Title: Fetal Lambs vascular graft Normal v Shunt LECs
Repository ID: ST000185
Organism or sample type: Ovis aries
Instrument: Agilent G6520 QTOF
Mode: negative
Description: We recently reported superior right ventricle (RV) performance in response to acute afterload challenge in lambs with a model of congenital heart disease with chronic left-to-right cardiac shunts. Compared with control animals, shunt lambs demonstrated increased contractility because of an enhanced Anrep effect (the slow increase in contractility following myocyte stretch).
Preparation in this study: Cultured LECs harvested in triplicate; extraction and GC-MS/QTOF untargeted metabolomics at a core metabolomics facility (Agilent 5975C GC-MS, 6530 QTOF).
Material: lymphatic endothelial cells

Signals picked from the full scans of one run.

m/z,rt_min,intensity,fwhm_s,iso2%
422.841,5.36,1.1e3,21,-
286.975,5.36,9.2e2,19,-
230.985,5.38,1.3e3,49,-
436.863,5.40,1.4e3,16,-
249.153,5.40,9.1e2,8,-
285.185,5.41,2.0e3,28,-
297.237,5.43,1.3e3,13,-
171.102,5.43,9.5e2,6,-
180.994,5.45,1.3e3,8,-
211.133,5.45,1.1e3,40,-
202.031,5.45,9.6e2,10,-
218.926,5.45,9.2e2,20,-
297.182,5.46,1.8e3,31,-
188.942,5.46,1.3e3,11,-
445.193,5.46,1.2e3,13,-
177.038,5.49,1.0e3,9,-
188.939,5.51,1.6e3,25,-
412.837,5.53,1.0e3,20,-
293.182,5.54,1.6e3,48,-
194.885,5.54,1.4e3,12,-
241.216,5.54,1.3e3,145,-
285.100,5.54,1.2e3,35,-
185.154,5.58,1.4e3,38,-
267.160,5.58,1.1e3,27,-
180.993,5.58,1.0e3,23,-
291.198,5.59,1.5e3,38,-
304.988,5.59,1.4e3,6,-
176.981,5.59,8.8e2,11,-
436.860,5.61,1.3e3,37,-
438.852,5.61,1.1e3,4,-
192.885,5.61,9.9e2,9,-
196.879,5.61,8.8e2,11,-
406.862,5.61,8.8e2,27,-
164.999,5.63,1.4e3,16,-
414.817,5.63,1.2e3,44,-
232.925,5.64,1.7e3,52,-
174.956,5.64,1.1e3,9,-
202.028,5.64,1.1e3,10,-
295.228,5.64,9.1e2,7,-
276.950,5.66,1.1e3,12,-
305.220,5.68,1.6e3,18,-
194.938,5.69,1.1e3,5,-
295.231,5.69,9.2e2,11,-
194.881,5.71,1.6e3,11,-
245.041,5.71,1.1e3,28,-
121.031,5.73,1.8e3,28,-
177.038,5.73,9.3e2,18,-
304.987,5.74,1.7e3,14,-
208.070,5.74,9.7e2,30,-
174.959,5.74,8.9e2,10,-
780.027,5.78,1.1e3,252,-
277.201,5.78,9.9e2,15,-
424.838,5.79,1.3e3,55,-
202.028,5.79,1.0e3,17,-
161.006,5.79,9.2e2,11,-
138.019,5.81,1.8e3,31,-
170.832,5.81,1.2e3,133,-
276.947,5.81,1.0e3,10,-
311.170,5.83,1.8e3,22,-
410.846,5.83,1.1e3,10,-
286.973,5.83,1.0e3,13,-
235.182,5.83,9.9e2,36,-
256.899,5.84,1.3e3,79,-
218.931,5.84,9.0e2,8,-
408.860,5.86,1.3e3,32,-
342.959,5.86,9.0e2,18,-
434.868,5.88,1.0e3,23,-
267.159,5.88,8.7e2,18,-
202.988,5.89,1.6e3,19,-
958.965,5.89,1.2e3,17,-
438.853,5.89,1.2e3,16,-
985.001,5.89,1.1e3,8,-
184.961,5.89,1.0e3,61,-
263.994,5.89,9.9e2,34,-
176.987,5.89,9.6e2,22,-
486.940,5.89,8.9e2,16,-
295.226,5.89,8.8e2,6,-
265.148,5.91,2.0e3,49,-
313.181,5.91,1.9e3,43,-
285.101,5.91,1.2e3,11,-
135.970,5.93,2.2e3,48,-
182.964,5.93,2.0e3,87,-
341.107,5.93,1.4e3,34,-
445.205,5.93,1.0e3,10,-
245.038,5.93,1.0e3,25,-
247.053,5.94,1.5e3,50,-
188.942,5.94,1.1e3,5,-
186.966,5.94,9.5e2,24,-
194.882,5.96,1.2e3,12,-
194.935,5.99,1.3e3,16,-
243.969,6.01,1.1e3,31,-
256.901,6.01,1.0e3,6,-
165.003,6.03,1.0e3,5,-
396.219,6.03,1.0e3,19,-
295.230,6.03,9.7e2,8,-
218.925,6.03,9.3e2,6,-
291.202,6.04,1.5e3,4,-
249.147,6.04,1.1e3,13,-
196.878,6.04,1.0e3,12,-
208.069,6.04,8.9e2,19,-
285.098,6.06,1.2e3,7,-
412.835,6.08,1.1e3,22,-
434.871,6.08,9.2e2,23,-
706.994,6.09,1.6e3,293,-
291.198,6.11,1.6e3,6,-
342.956,6.11,1.0e3,9,-
173.958,6.11,9.6e2,106,-
223.023,6.11,9.2e2,7,-
271.171,6.11,9.0e2,21,-
187.008,6.13,1.8e3,72,-
438.856,6.13,1.5e3,49,-
422.842,6.13,1.0e3,10,-
445.194,6.13,9.6e2,7,-
174.956,6.13,8.9e2,18,-
361.005,6.14,9.1e2,16,-
280.236,6.16,1.5e3,105,-
323.005,6.16,1.0e3,14,-
185.154,6.16,8.9e2,11,-
232.925,6.18,1.7e3,105,-
194.886,6.18,1.5e3,12,-
180.994,6.18,1.4e3,18,-
184.960,6.18,1.0e3,11,-
396.214,6.18,9.3e2,6,-
136.937,6.19,1.6e3,122,-
278.943,6.21,1.3e3,30,-
192.880,6.21,1.3e3,15,-
412.842,6.21,9.5e2,9,-
202.987,6.23,1.8e3,11,-
243.967,6.23,1.3e3,36,-
176.986,6.26,1.1e3,26,-
422.848,6.26,8.9e2,11,-
177.043,6.28,9.8e2,10,-
129.090,6.29,1.0e3,5,-
969.012,6.29,1.0e3,12,-
254.901,6.31,1.7e3,62,-
194.936,6.31,1.3e3,36,-
256.897,6.31,1.2e3,24,-
295.226,6.31,1.2e3,19,-
158.126,6.31,9.8e2,52,-
286.975,6.33,1.3e3,19,-
188.939,6.33,1.2e3,30,-
406.864,6.33,1.0e3,156,-
269.246,6.33,9.1e2,14,-
325.185,6.34,2.0e3,87,-
410.855,6.34,1.2e3,12,-
130.994,6.38,1.2e3,17,-
408.857,6.39,1.3e3,13,-
184.961,6.39,1.0e3,19,-
412.840,6.41,1.1e3,9,-
257.151,6.41,1.1e3,16,-
193.034,6.43,1.7e3,7,-
323.010,6.43,1.1e3,7,-
202.030,6.43,9.7e2,23,-
402.975,6.43,9.3e2,23,-
135.029,6.48,2.1e3,9,-
422.844,6.48,1.0e3,15,-
135.031,6.49,2.2e3,55,-
230.985,6.49,1.2e3,8,-
544.964,6.49,1.0e3,110,-
440.854,6.49,1.0e3,39,-
335.219,6.49,1.0e3,13,-
293.187,6.49,1.0e3,27,-
1008.034,6.49,9.4e2,4,-
187.002,6.51,1.7e3,10,-
194.885,6.51,1.6e3,17,-
295.227,6.51,9.7e2,23,-
158.126,6.51,9.6e2,36,-
882.994,6.53,1.3e3,51,-
257.154,6.54,1.4e3,29,-
408.863,6.54,1.2e3,16,-
185.152,6.54,1.1e3,18,-
249.148,6.54,1.1e3,20,-
241.974,6.54,9.1e2,16,-
408.859,6.58,1.4e3,47,-
164.998,6.58,1.2e3,8,-
161.005,6.58,1.2e3,21,-
243.970,6.61,1.3e3,27,-
235.180,6.61,1.0e3,41,-
249.975,6.63,1.2e3,19,-
414.824,6.63,1.1e3,10,-
365.018,6.63,8.9e2,4,-
236.010,6.63,8.8e2,8,-
436.863,6.64,1.3e3,82,-
218.929,6.64,1.0e3,21,-
165.001,6.66,1.0e3,45,-
412.839,6.69,9.9e2,5,-
189.003,6.69,9.5e2,8,-
276.947,6.71,1.8e3,127,-
254.903,6.71,1.4e3,9,-
445.189,6.71,1.1e3,15,-
262.932,6.71,8.8e2,36,-
193.031,6.73,2.4e3,41,-
252.903,6.73,1.5e3,60,-
158.919,6.73,1.0e3,8,-
311.169,6.74,1.9e3,38,-
233.044,6.76,1.8e3,150,-
297.241,6.76,1.0e3,7,-
194.936,6.78,1.6e3,32,-
194.884,6.78,1.5e3,10,-
424.839,6.79,1.1e3,29,-
434.871,6.79,1.0e3,6,-
186.965,6.79,9.5e2,19,-
257.152,6.81,1.4e3,10,-
220.922,6.81,9.0e2,15,-
277.199,6.81,8.8e2,10,-
445.192,6.83,1.4e3,24,-
156.950,6.83,9.3e2,42,-
203.019,6.84,1.4e3,13,-
256.899,6.88,1.2e3,34,-
361.009,6.89,1.1e3,27,-
269.248,6.89,9.5e2,13,-
257.154,6.91,1.6e3,13,-
208.070,6.91,1.5e3,92,-
165.000,6.91,1.2e3,14,-
184.960,6.91,1.1e3,33,-
217.067,6.91,1.1e3,5,-
172.830,6.91,9.4e2,142,-
438.853,6.93,1.2e3,13,-
249.149,6.94,1.1e3,13,-
969.002,6.96,1.2e3,156,-
445.203,6.96,1.1e3,16,-
311.170,6.98,1.8e3,11,-
218.925,6.98,1.1e3,32,-
202.033,6.98,1.1e3,12,-
173.958,6.98,1.0e3,26,-
295.231,6.98,1.0e3,36,-
396.220,6.98,9.4e2,12,-
230.984,6.99,1.3e3,43,-
177.040,6.99,1.1e3,40,-
277.202,6.99,1.0e3,9,-
134.973,6.99,8.8e2,51,-
252.902,7.01,1.4e3,162,-
412.836,7.01,9.4e2,7,-
235.181,7.01,9.2e2,16,-
220.923,7.01,9.1e2,4,-
414.820,7.03,1.0e3,7,-
217.066,7.04,9.0e2,10,-
222.028,7.04,8.8e2,14,-
161.006,7.06,1.3e3,32,-
365.017,7.06,9.9e2,37,-
189.002,7.06,9.5e2,43,-
438.855,7.08,1.3e3,65,-
297.152,7.08,1.0e3,46,-
319.230,7.09,1.8e3,55,-
192.882,7.09,1.7e3,103,-
470.897,7.09,1.0e3,27,-
185.153,7.09,9.9e2,6,-
196.876,7.11,1.5e3,123,-
202.028,7.13,1.2e3,5,-
98.952,7.13,1.1e3,81,-
208.012,7.13,1.1e3,53,-
434.883,7.13,9.6e2,22,-
220.925,7.14,1.0e3,38,-
202.988,7.16,1.7e3,7,-
867.005,7.16,1.2e3,116,-
233.044,7.18,1.8e3,31,-
218.925,7.19,1.4e3,35,-
249.975,7.19,1.3e3,61,-
209.006,7.19,1.1e3,41,-
412.842,7.19,1.1e3,10,-
330.980,7.19,1.1e3,30,-
180.997,7.21,1.1e3,32,-
269.245,7.21,1.1e3,22,-
410.852,7.23,1.3e3,13,-
247.058,7.23,1.1e3,12,-
249.151,7.23,1.1e3,22,-
196.981,7.23,9.0e2,7,-
227.129,7.24,1.5e3,43,-
174.954,7.24,9.9e2,6,-
165.002,7.24,9.5e2,6,-
217.064,7.24,9.3e2,6,-
325.185,7.26,2.4e3,58,-
305.217,7.26,1.9e3,61,-
1008.026,7.26,1.2e3,153,-
342.959,7.26,1.2e3,93,-
319.230,7.28,1.6e3,54,-
881.021,7.28,1.1e3,29,-
444.936,7.28,9.7e2,20,-
209.004,7.28,9.6e2,16,-
182.966,7.29,1.6e3,6,-
1016.988,7.29,1.3e3,194,-
226.954,7.29,9.0e2,4,-
293.184,7.31,1.1e3,7,-
422.847,7.31,9.4e2,16,-
410.854,7.33,1.7e3,109,-
278.944,7.33,1.7e3,63,-
194.934,7.33,1.4e3,12,-
186.967,7.33,1.1e3,15,-
256.898,7.33,1.1e3,30,-
194.984,7.33,9.6e2,17,-
203.017,7.36,1.6e3,11,-
188.942,7.36,1.2e3,10,-
202.030,7.36,1.1e3,20,-
307.195,7.36,1.1e3,14,-
402.974,7.38,9.3e2,10,-
339.199,7.39,1.1e3,119,-
169.087,7.39,1.1e3,19,-
217.069,7.41,1.1e3,11,-
265.147,7.43,2.2e3,93,-
171.102,7.43,1.5e3,13,-
247.055,7.43,1.3e3,16,-
396.220,7.44,8.9e2,22,-
116.962,7.46,2.3e3,258,-
227.201,7.46,2.1e3,78,-
194.882,7.46,2.0e3,15,-
133.991,7.46,1.3e3,21,-
302.989,7.48,2.4e3,52,-
110.975,7.48,1.7e3,13,-
136.937,7.49,1.8e3,61,-
121.032,7.49,1.5e3,108,-
196.879,7.49,1.4e3,9,-
184.961,7.49,1.3e3,23,-
201.112,7.51,2.0e3,62,-
186.964,7.51,1.2e3,14,-
173.958,7.51,9.6e2,33,-
284.267,7.53,1.8e3,76,-
295.225,7.53,1.0e3,6,-
196.981,7.53,9.7e2,14,-
235.180,7.54,1.2e3,80,-
165.003,7.54,1.1e3,6,-
188.938,7.54,9.5e2,5,-
216.925,7.56,1.7e3,135,-
280.236,7.56,1.5e3,180,-
278.942,7.56,1.4e3,15,-
855.978,7.56,1.2e3,129,-
256.234,7.59,2.2e3,9,-
187.008,7.59,1.9e3,102,-
137.025,7.59,1.2e3,10,-
141.014,7.61,2.2e3,8,-
291.199,7.61,1.7e3,110,-
202.029,7.61,1.2e3,14,-
217.067,7.61,1.1e3,16,-
184.960,7.63,1.2e3,78,-
177.042,7.63,1.1e3,12,-
412.841,7.64,1.2e3,23,-
434.878,7.64,9.8e2,31,-
61.989,7.64,9.5e2,13,-
958.972,7.66,1.9e3,144,-
182.965,7.66,1.8e3,180,-
285.102,7.66,1.4e3,7,-
187.100,7.66,1.3e3,16,-
361.010,7.66,1.2e3,49,-
286.974,7.66,1.1e3,51,-
855.977,7.66,1.0e3,37,-
186.967,7.66,9.4e2,8,-
304.987,7.68,1.9e3,143,-
293.186,7.68,1.0e3,19,-
194.879,7.69,1.8e3,66,-
984.994,7.69,1.4e3,163,-
218.928,7.69,1.3e3,8,-
121.035,7.69,1.2e3,12,-
187.095,7.69,1.1e3,22,-
295.227,7.69,9.6e2,9,-
311.169,7.71,2.1e3,67,-
243.968,7.71,1.6e3,115,-
323.010,7.71,1.4e3,95,-
807.991,7.71,1.1e3,31,-
199.169,7.73,1.9e3,143,-
882.997,7.73,1.5e3,142,-
408.860,7.73,1.5e3,33,-
339.201,7.73,9.1e2,16,-
201.113,7.74,1.8e3,12,-
192.881,7.74,1.5e3,43,-
269.178,7.74,1.0e3,12,-
498.879,7.74,8.9e2,50,-
269.173,7.76,1.1e3,8,-
157.085,7.76,9.0e2,12,-
202.032,7.78,1.1e3,12,-
263.993,7.78,1.0e3,20,-
381.087,7.79,2.3e3,12,-
171.101,7.79,1.8e3,29,-
177.037,7.79,9.9e2,8,-
269.246,7.79,9.8e2,21,-
131.071,7.81,1.4e3,10,-
230.984,7.81,1.4e3,44,-
127.002,7.81,1.0e3,22,-
186.962,7.81,9.2e2,14,-
254.900,7.83,1.7e3,215,-
256.898,7.83,1.3e3,23,-
445.194,7.83,1.1e3,9,-
1032.982,7.83,9.7e2,151,-
486.941,7.83,9.0e2,15,-
305.219,7.84,1.8e3,7,-
201.115,7.84,1.7e3,11,-
280.984,7.84,1.3e3,9,-
129.055,7.86,1.5e3,12,-
187.095,7.86,1.0e3,11,-
248.184,7.86,9.1e2,12,-
202.986,7.88,1.8e3,16,-
265.151,7.88,1.7e3,17,-
165.000,7.88,1.2e3,38,-
185.152,7.88,1.1e3,37,-
169.086,7.88,1.0e3,15,-
241.972,7.88,1.0e3,15,-
445.185,7.89,1.3e3,13,-
174.956,7.89,1.1e3,7,-
176.980,7.89,9.7e2,6,-
158.919,7.89,9.1e2,84,-
997.007,7.91,1.3e3,8,-
365.017,7.91,1.0e3,32,-
